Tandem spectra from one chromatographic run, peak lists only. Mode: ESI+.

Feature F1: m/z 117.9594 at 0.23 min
strong (>30%): 100.0242
medium (5-30%): 76.9331 59.0734 82.0138 58.0655 94.9434 77.0085 58.9982 117.9594 58.9331

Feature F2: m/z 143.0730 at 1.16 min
strong (>30%): 120.0235
medium (5-30%): 84.9597 97.0074 102.0129 143.0731 117.0697 102.9701 78.9972

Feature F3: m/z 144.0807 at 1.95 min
strong (>30%): 84.9597 122.0191 144.0807
medium (5-30%): 102.9701 120.9807 97.0075
weak (<5%): 121.9663

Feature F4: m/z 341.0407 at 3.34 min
strong (>30%): 297.0503 341.0397 276.0737 323.1214
medium (5-30%): 269.0559 306.0845 248.0786 324.0943 275.0703 164.0406 247.0762 165.0489 270.0395 165.0743 163.8699

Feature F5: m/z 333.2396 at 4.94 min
strong (>30%): 333.2395
medium (5-30%): 146.0966 186.1489 112.1122 259.1805
weak (<5%): 214.8824 81.0700 226.1284

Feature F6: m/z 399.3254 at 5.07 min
strong (>30%): 399.3283 381.3149 95.0854 159.1163 107.0853 109.1014
medium (5-30%): 81.0699 145.1011 147.1165 121.1012 133.1011 227.1797 173.1326 105.0699 255.2113 213.1634 253.1941 161.1323

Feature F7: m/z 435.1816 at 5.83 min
strong (>30%): 435.1813 172.9520 228.9784 154.9414
medium (5-30%): 210.9679 190.9627 136.9312 379.1567
weak (<5%): 299.1896 98.9848 95.9824 62.0607

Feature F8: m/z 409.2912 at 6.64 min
strong (>30%): 409.2929
medium (5-30%): 98.9840 155.0096 109.1016 81.0700 95.0852

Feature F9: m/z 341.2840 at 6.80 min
strong (>30%): 323.2735
medium (5-30%): 95.0856 57.0703 81.0701 71.0859 213.1638 135.1167 159.1167 109.1011 121.1011 249.1842 145.1011 133.1008 107.0854 83.0856 295.2274 123.1167 147.1167

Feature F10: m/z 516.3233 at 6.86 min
strong (>30%): 516.3209 473.2617
medium (5-30%): 353.3039 251.0289 176.9924 455.2535 195.0033 273.9244 492.1376 127.0614
weak (<5%): 62.8851

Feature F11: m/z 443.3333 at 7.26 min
strong (>30%): 443.3346
medium (5-30%): 176.9922 115.0365 81.0701 95.0855 109.1012 69.0700 326.1484 188.9696 145.1014 104.8954 83.0852 225.2543 53.0269 57.8997

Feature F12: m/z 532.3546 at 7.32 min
strong (>30%): 375.1721 431.2340 319.1082
medium (5-30%): 487.2956 263.0465 57.0704 447.9612 385.1405 307.8662 178.9449 106.0455

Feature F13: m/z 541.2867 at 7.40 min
strong (>30%): 198.9741 449.2404
medium (5-30%): 541.2836 124.9374 341.3239 340.3216
weak (<5%): 283.2645 123.1163

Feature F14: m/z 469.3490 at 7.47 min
strong (>30%): 469.3531
medium (5-30%): 115.0367 155.0106 98.9841 173.0214
weak (<5%): 311.0743 146.1662 143.0558 80.1015 77.0712 174.9841 70.9154 64.0878

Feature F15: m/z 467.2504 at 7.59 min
strong (>30%): 467.2507 421.2089 62.9821
medium (5-30%): 170.9793 124.9375 211.0110
weak (<5%): 141.9405

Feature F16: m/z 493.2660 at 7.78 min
strong (>30%): 493.2663 447.2240 62.9821 170.9792 124.9375
medium (5-30%): 141.9399 211.0108
weak (<5%): 253.7722

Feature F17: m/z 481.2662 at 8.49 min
strong (>30%): 481.2645 449.2399 62.9821
medium (5-30%): 156.9637 124.9375 329.2450 422.2065 435.2305
weak (<5%): 196.9949 339.8417 76.0903 125.9192 65.9993

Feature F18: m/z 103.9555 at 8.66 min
strong (>30%): 62.9295
medium (5-30%): 58.0655
weak (<5%): 60.0814

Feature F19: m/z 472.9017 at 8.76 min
strong (>30%): 205.0233 148.9977 64.9777 365.3020 200.9518
medium (5-30%): 427.2583 424.0193 177.9371 78.9726

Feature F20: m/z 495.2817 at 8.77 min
strong (>30%): 495.2813 449.2393 62.9821 170.9793 124.9375
medium (5-30%): 261.1860 127.8625 344.9048 274.1181 246.9232

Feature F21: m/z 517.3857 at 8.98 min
strong (>30%): 517.3862
medium (5-30%): 167.0307 398.3215 432.7204 131.1225 176.1577 234.9781 71.0798

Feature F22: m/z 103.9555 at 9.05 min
strong (>30%): 62.9294
medium (5-30%): 58.0656

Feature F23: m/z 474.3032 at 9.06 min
strong (>30%): 362.1966 474.3059 306.1345
medium (5-30%): 305.1305 418.2586 361.1927 250.0694 249.0677 57.0703 417.2558 176.1929

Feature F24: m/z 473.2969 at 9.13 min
strong (>30%): 473.2993
medium (5-30%): 361.1928 64.9777 205.0237 200.9521 417.2593 148.9962 273.0453 217.8281 305.1278 93.0254

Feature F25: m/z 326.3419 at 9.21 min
strong (>30%): 326.3417 285.2975
medium (5-30%): 90.9767 74.0603 251.7734 57.9907

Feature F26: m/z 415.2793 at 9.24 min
strong (>30%): 119.0855 104.9923 415.2799
medium (5-30%): 355.2569

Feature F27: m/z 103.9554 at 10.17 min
strong (>30%): 62.9295
medium (5-30%): 99.5539 85.7120 91.1960 93.7357

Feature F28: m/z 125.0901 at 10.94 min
strong (>30%): 125.0903
medium (5-30%): 76.9081 120.0409 68.9496

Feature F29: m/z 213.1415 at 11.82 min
strong (>30%): 213.1415
medium (5-30%): 145.0427 195.1311 129.0477 197.1098 131.0269 179.0996
weak (<5%): 86.0324

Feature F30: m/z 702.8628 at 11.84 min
strong (>30%): 226.9514 158.9639 90.9766
medium (5-30%): 362.9260 294.9395

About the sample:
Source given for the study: environmental samples
Mass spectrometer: Q Exactive
Preparation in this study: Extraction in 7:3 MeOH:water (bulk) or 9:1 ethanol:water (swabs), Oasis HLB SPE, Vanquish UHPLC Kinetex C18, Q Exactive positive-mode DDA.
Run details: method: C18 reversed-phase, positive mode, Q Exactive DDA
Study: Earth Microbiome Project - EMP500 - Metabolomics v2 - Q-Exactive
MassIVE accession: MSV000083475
